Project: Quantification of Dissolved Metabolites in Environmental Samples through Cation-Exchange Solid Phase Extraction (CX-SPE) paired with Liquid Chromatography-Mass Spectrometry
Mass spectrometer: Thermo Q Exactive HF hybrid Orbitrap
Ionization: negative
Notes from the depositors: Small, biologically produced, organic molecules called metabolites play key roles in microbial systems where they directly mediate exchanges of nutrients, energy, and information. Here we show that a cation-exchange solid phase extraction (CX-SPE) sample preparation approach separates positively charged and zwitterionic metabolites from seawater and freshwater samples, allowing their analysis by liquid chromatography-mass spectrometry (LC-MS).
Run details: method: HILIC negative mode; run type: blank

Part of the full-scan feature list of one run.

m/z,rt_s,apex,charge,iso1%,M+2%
90.009,6,4.3e5,-,-,-
116.928,7,5.2e7,-,-,-
96.959,7,2.3e7,-,-,-
66.009,7,3.9e6,-,-,-
94.004,7,3.0e6,-,-,-
99.925,7,2.6e6,-,-,-
88.003,7,2.0e6,-,-,-
112.014,7,2.0e6,-,-,-
112.998,7,1.3e6,-,-,-
69.008,7,1.1e6,-,-,-
98.955,7,1.0e6,-,-,-
84.019,7,9.3e5,-,-,-
96.019,7,6.5e5,-,-,-
99.019,7,4.7e5,-,-,-
87.019,7,4.2e5,-,-,-
68.024,7,3.8e5,-,-,-
85.999,8,8.1e6,-,-,-
61.987,8,7.7e6,-,-,-
88.039,8,7.8e5,-,-,-
194.906,9,1.8e6,-,-,-
80.964,9,1.5e6,-,-,-
95.979,10,4.1e5,-,-,-
120.056,11,7.6e5,-,-,-
130.040,11,7.2e5,-,-,-
131.036,11,5.4e5,-,-,-
133.051,11,5.2e5,-,-,-
136.051,11,4.9e5,-,-,-
186.078,11,4.1e5,-,-,-
147.067,11,3.9e5,1,9,9
145.051,12,8.6e5,1,6,-
114.935,13,4.2e5,-,-,-
82.040,16,1.2e6,1,4,-
123.055,17,4.3e5,-,-,-
61.987,18,2.4e6,-,-,-
92.024,20,9.9e5,-,-,-
107.043,20,6.9e5,-,-,-
120.056,35,7.6e5,-,-,-
156.012,36,7.7e6,-,-,-
61.987,36,2.6e6,-,-,-
80.964,36,7.8e5,-,-,-
86.024,36,5.4e5,-,-,-
61.001,36,4.4e5,-,-,-
210.060,36,4.1e5,1,15,-
106.040,37,1.6e7,1,5,-
83.024,37,2.0e6,-,-,-
107.035,37,2.0e6,-,-,-
109.040,37,1.8e6,-,-,-
65.013,37,1.7e6,1,4,-
91.029,37,1.7e6,1,6,-
132.056,37,1.4e6,-,-,-
82.040,37,1.2e6,-,-,-
92.024,37,9.9e5,-,-,-
145.051,37,9.2e5,-,-,-
121.051,37,8.4e5,-,-,-
105.045,37,7.5e5,-,-,-
133.051,37,6.9e5,1,5,-
136.051,37,6.7e5,1,7,-
68.013,37,6.4e5,-,-,-
163.062,37,6.1e5,-,-,-
148.051,37,5.9e5,-,-,-
81.045,37,5.7e5,-,-,-
171.067,37,5.7e5,-,-,-
134.035,37,5.2e5,-,-,-
157.051,37,5.0e5,1,7,-
110.035,37,5.0e5,-,-,-
118.040,37,5.0e5,-,-,-
150.067,37,4.9e5,1,12,-
82.029,37,4.8e5,-,-,-
147.067,37,4.7e5,1,10,8
123.055,37,4.7e5,1,7,-
124.051,37,4.6e5,-,-,-
122.035,37,4.6e5,-,-,-
66.009,37,4.4e5,-,-,-
159.067,37,4.4e5,1,9,-
186.078,37,4.0e5,-,-,-
90.009,37,3.8e5,-,-,-
61.001,39,4.4e5,-,-,-
139.006,47,4.2e5,-,-,-
96.976,47,3.8e5,-,-,-
92.024,52,8.5e5,-,-,-
139.006,68,3.7e5,-,-,-
130.040,70,7.9e5,-,-,-
90.009,70,4.7e5,-,-,-
61.001,71,4.6e5,-,-,-
237.125,76,4.3e5,-,-,-
82.040,77,1.1e6,1,3,8
256.022,82,4.2e5,1,10,-
238.072,83,5.8e6,-,-,-
239.068,84,2.3e7,1,11,1
252.088,84,7.5e5,1,16,-
255.026,84,7.4e5,1,9,6
222.077,85,3.2e6,1,11,-
421.113,85,7.8e5,1,29,-
224.057,86,8.1e5,1,13,-
247.138,86,5.5e5,-,-,-
253.145,87,6.9e5,1,15,-
209.155,87,5.0e5,1,16,-
199.170,88,1.5e7,1,12,-
210.041,88,9.1e6,1,9,7
326.086,88,1.1e6,1,22,7
227.990,88,1.1e6,1,6,-
293.177,88,7.2e5,1,25,-
219.139,88,6.7e5,1,17,-
281.119,88,6.5e5,1,23,-
245.119,88,4.0e5,-,-,-
211.036,89,7.8e6,1,8,-
185.154,89,2.0e6,1,12,-
224.093,89,1.1e6,1,10,-
226.995,89,6.5e5,-,-,-
231.103,89,4.5e5,-,-,-
191.046,89,4.3e5,-,-,-
237.129,90,2.3e6,1,19,-
278.119,90,6.8e5,1,20,-
233.020,90,5.6e5,-,-,-
281.151,90,4.3e5,1,16,-
187.134,90,3.9e5,-,-,-
241.047,91,3.6e6,1,9,-
61.987,91,2.3e6,-,-,-
255.103,91,1.3e6,1,18,-
171.139,91,7.8e6,1,11,-
213.150,91,7.1e5,1,13,-
257.119,91,4.1e5,1,17,-
253.087,92,6.8e6,1,16,-
196.025,92,9.6e5,-,-,-
209.097,92,7.4e5,1,19,-
210.023,92,5.0e5,-,-,-
193.050,93,6.3e5,-,-,-
217.087,93,4.7e5,-,-,-
279.034,93,4.3e5,-,-,-
157.123,94,2.2e7,1,9,-
243.103,94,5.5e5,1,23,-
207.081,94,4.3e5,-,-,-
259.098,94,4.3e5,-,-,-
329.234,94,4.0e5,-,-,-
298.055,95,1.3e7,1,17,4
194.082,95,8.5e6,1,10,-
197.020,95,7.7e5,-,-,-
194.046,96,3.3e6,1,11,-
202.108,96,8.2e5,-,-,-
269.082,96,6.4e5,-,-,-
377.143,96,5.1e5,-,-,-
199.134,96,4.8e5,-,-,-
203.108,96,4.1e5,-,-,-
212.019,96,4.1e5,-,-,-
233.118,96,3.9e5,-,-,-
65.997,96,3.7e5,-,-,-
182.009,97,1.9e7,1,8,1
62.996,97,5.5e6,1,2,-
227.038,97,4.9e6,1,10,4
177.092,97,2.0e6,1,11,-
165.055,97,1.1e6,-,-,-
267.067,97,8.7e5,1,16,-
141.000,97,8.3e5,-,-,-
61.001,97,7.7e5,-,-,-
314.068,97,5.1e5,-,-,-
221.082,97,4.7e5,-,-,-
207.139,97,4.5e5,-,-,-
219.102,97,4.4e5,-,-,-
129.989,97,3.8e5,-,-,-
212.075,98,3.9e8,1,10,4
143.107,98,2.1e7,1,9,-
61.995,98,6.7e6,-,-,-
163.014,98,3.8e6,1,8,-
61.987,98,2.8e6,-,-,-
138.019,98,2.8e6,-,-,-
202.051,98,9.2e5,-,-,-
287.039,98,7.0e5,1,20,-
114.935,98,6.7e5,-,-,-
205.160,98,5.3e5,-,-,-
229.087,98,5.0e5,-,-,-
203.071,98,4.8e5,-,-,-
226.010,99,9.0e5,-,-,-
215.165,99,8.3e5,1,16,-
227.002,99,5.1e5,-,-,-
183.004,100,8.1e6,1,6,-
211.000,100,3.0e6,1,7,-
283.265,100,1.4e6,-,-,-
167.009,100,8.2e5,-,-,-
121.029,100,6.1e5,-,-,-
210.041,101,6.5e6,1,10,-
213.023,101,3.3e6,1,10,5
177.055,101,1.4e6,-,-,-
177.030,101,9.1e5,-,-,-
262.055,101,7.1e5,1,19,-
61.996,101,6.8e5,-,-,-
208.036,101,5.8e5,-,-,-
106.040,102,1.6e7,-,-,-
109.040,102,1.7e6,-,-,-
65.013,102,1.3e6,-,-,-
179.034,102,9.6e5,-,-,-
92.024,102,9.4e5,-,-,-
163.076,102,8.3e5,-,-,-
165.040,102,4.7e5,-,-,-
124.051,102,4.3e5,-,-,-
96.976,102,4.2e5,-,-,-
122.035,102,3.9e5,-,-,-
224.056,102,9.4e5,-,-,-
208.025,102,8.8e5,-,-,-
185.118,102,7.2e5,-,-,-
68.013,102,5.8e5,-,-,-
153.037,102,4.0e5,-,-,-
166.051,103,3.5e6,1,14,-
180.066,103,4.3e5,-,-,-
251.072,103,4.2e5,1,16,-
166.014,104,5.0e6,1,8,-
207.081,104,1.8e6,1,17,4
241.018,104,8.3e5,1,10,-
228.070,104,7.1e5,-,-,-
205.087,104,6.5e5,-,-,-
191.071,104,4.9e5,-,-,-
227.071,104,4.5e5,-,-,-
242.176,105,4.2e5,1,16,-
129.091,106,8.5e6,1,7,-
241.046,106,3.8e5,-,-,-
107.035,107,2.5e6,1,3,-
91.029,107,1.6e6,-,-,-
132.056,107,1.6e6,1,7,6
165.019,107,1.5e6,-,-,-
120.056,107,1.0e6,1,7,-
145.051,107,1.0e6,-,-,-
121.051,107,8.3e5,-,-,-
107.043,107,8.3e5,-,-,-
105.045,107,7.8e5,-,-,-
130.040,107,7.7e5,-,-,-
131.035,107,7.0e5,-,-,-
133.051,107,6.8e5,-,-,-
118.040,107,5.8e5,-,-,-
134.035,107,5.4e5,-,-,-
215.002,107,5.3e5,-,-,-
225.056,107,5.2e5,-,-,-
123.055,107,4.9e5,-,-,-
159.067,107,4.8e5,-,-,-
110.035,107,4.6e5,-,-,-
150.067,107,4.5e5,-,-,-
122.035,107,4.1e5,-,-,-
193.087,108,4.5e5,-,-,-
173.118,109,2.3e6,1,10,-
226.995,109,2.2e6,-,-,-
171.102,109,2.1e6,1,10,-
145.086,109,4.6e5,-,-,-
225.023,109,4.5e5,-,-,-
181.991,110,1.6e7,1,7,4
163.062,110,5.5e5,-,-,-
148.051,110,5.0e5,-,-,-
196.061,111,1.9e6,1,10,-
213.015,112,1.5e6,1,7,-
180.030,112,5.3e5,1,16,-
149.060,113,1.3e7,1,9,-
152.035,113,5.5e5,-,-,-
227.002,113,4.7e5,1,8,-
207.012,113,3.8e5,-,-,-
61.987,114,2.2e6,-,-,-
96.976,114,3.9e5,-,-,-
112.985,115,8.9e5,-,-,-
166.014,116,9.4e6,1,7,1
183.012,116,6.4e5,1,12,-
187.134,116,6.3e5,1,12,-
230.013,117,7.9e5,1,9,-
184.991,117,6.7e5,-,-,-
117.091,117,3.8e5,-,-,-
200.986,118,4.1e5,-,-,-
165.055,118,7.8e6,-,-,-
179.071,118,4.7e5,-,-,-
193.050,119,6.9e5,-,-,-
115.076,120,2.8e7,1,7,-
183.102,120,1.2e6,1,14,-
135.044,120,1.1e6,-,-,-
199.007,121,1.1e8,1,8,4
137.024,121,3.1e6,-,-,-
93.034,121,1.6e6,1,6,-
159.102,123,2.2e6,1,9,-
180.033,123,1.5e6,1,6,7
215.002,123,9.8e5,1,13,-
138.019,124,1.0e8,1,7,1
61.987,124,2.3e6,-,-,-
108.021,124,2.0e6,1,9,-
61.996,124,4.5e5,-,-,-
139.016,124,3.8e5,-,-,-
182.013,125,7.0e5,-,-,-
171.012,126,4.8e5,-,-,-
181.025,126,4.6e5,-,-,-
239.002,126,4.3e5,-,-,-
226.011,127,4.8e5,-,-,-
163.040,129,2.4e6,1,8,-
157.086,129,1.1e6,1,9,-
196.007,129,3.8e5,-,-,-
184.991,130,6.7e7,1,8,4
185.991,130,4.2e5,-,-,-
173.118,131,1.6e6,1,9,-
135.044,131,1.0e6,-,-,-
213.023,131,6.0e5,-,-,-
130.040,131,5.6e5,-,-,-
173.082,131,5.2e5,-,-,-
135.091,131,5.0e5,-,-,-
131.036,131,4.3e5,-,-,-
149.024,131,2.0e6,1,8,-
159.045,132,1.8e6,1,9,-
221.046,132,1.3e6,1,13,-
169.087,133,1.0e6,1,10,-
137.076,133,4.8e5,-,-,-
218.050,133,4.2e5,2,26,-
91.021,134,2.6e6,-,-,-
167.087,134,7.6e5,-,-,-
101.060,135,4.8e6,1,5,-
159.102,135,3.0e6,1,6,-
145.086,135,2.5e6,1,8,-
143.071,135,1.7e6,1,6,-
128.083,135,1.0e6,-,-,-
131.071,135,6.4e5,-,-,-
136.070,135,5.6e5,-,-,-
256.029,135,4.3e5,-,-,-
222.077,135,4.1e5,-,-,-
121.029,136,2.5e7,1,8,-
168.030,136,8.6e6,1,6,1
129.055,136,1.6e6,-,-,-
187.097,136,6.0e5,-,-,-
192.066,136,5.1e5,-,-,-
196.054,136,4.9e5,2,21,-
257.176,136,4.7e5,-,-,-
392.110,136,4.4e5,-,-,-
206.082,136,4.2e5,-,-,-
243.161,137,6.0e5,-,-,-
186.113,138,5.5e5,-,-,-
80.964,140,7.8e5,-,-,-
87.044,140,4.2e5,-,-,-
169.098,141,4.5e5,1,12,-
61.987,142,2.5e6,-,-,-
238.072,145,9.5e5,1,11,-
96.976,145,4.8e5,-,-,-
139.006,148,4.5e5,-,-,-
92.024,148,8.5e5,-,-,-
66.009,148,4.2e5,-,-,-
167.997,150,4.9e5,-,-,-
61.987,153,2.3e6,-,-,-
87.044,159,4.1e5,-,-,-
95.979,161,8.3e5,-,-,-
110.035,164,4.3e5,-,-,-
106.040,164,1.1e7,1,6,-
83.024,164,1.7e6,-,-,-
107.035,164,1.7e6,-,-,-
109.040,164,1.5e6,-,-,-
82.040,164,1.1e6,-,-,-
132.056,164,1.0e6,1,8,7
65.013,164,1.0e6,-,-,-
92.024,164,9.0e5,-,-,-
145.051,164,7.0e5,-,-,-
121.051,164,5.6e5,-,-,-
136.051,164,5.1e5,-,-,-
133.051,164,4.7e5,-,-,-
68.013,164,4.5e5,-,-,-
163.062,164,4.3e5,1,10,-
148.051,164,4.0e5,-,-,-
159.067,164,3.7e5,-,-,-
95.979,171,9.4e5,-,-,-
114.935,174,9.9e6,1,2,46
205.867,174,7.2e5,-,-,-
134.864,174,3.9e5,-,-,-
139.965,175,4.1e7,1,1,5
337.907,175,1.5e6,1,4,47
79.956,175,1.3e6,-,-,-
123.901,175,1.0e6,-,-,-
203.869,175,8.0e5,-,-,-
93.972,175,7.2e5,-,-,-
121.954,175,6.8e5,-,-,-
95.951,175,5.9e5,-,-,-
214.833,175,4.6e5,-,-,-
212.835,175,4.4e5,-,-,-
125.899,175,4.0e5,-,-,-
132.867,177,5.7e5,-,-,-
104.993,177,5.0e5,-,-,-
153.981,177,4.0e5,-,-,-
119.975,186,3.5e6,1,2,4
130.063,187,3.8e5,-,-,-
68.013,189,4.1e5,-,-,-
164.986,190,7.4e5,-,-,-
107.043,190,5.5e5,-,-,-
121.051,190,5.0e5,-,-,-
133.051,190,4.6e5,-,-,-
129.060,191,6.9e6,-,-,-
152.035,193,1.7e6,1,7,-
196.025,193,1.6e6,1,9,-
133.991,196,8.5e5,1,5,5
228.034,202,1.1e6,1,10,4
200.002,207,3.7e5,1,8,-
168.030,208,1.0e6,1,8,-
136.991,210,2.8e6,1,3,5
106.040,214,1.4e7,-,-,-
91.029,214,1.5e6,-,-,-
132.056,214,1.3e6,-,-,-
120.056,214,8.4e5,-,-,-
130.040,214,6.3e5,1,8,-
105.045,214,6.3e5,-,-,-
133.051,214,6.1e5,-,-,-
131.035,214,4.9e5,-,-,-
118.040,214,4.8e5,-,-,-
134.035,214,4.5e5,1,8,-
159.067,214,4.4e5,-,-,-
147.067,214,4.4e5,-,-,-
186.078,214,3.8e5,-,-,-
80.964,216,7.8e5,-,-,-
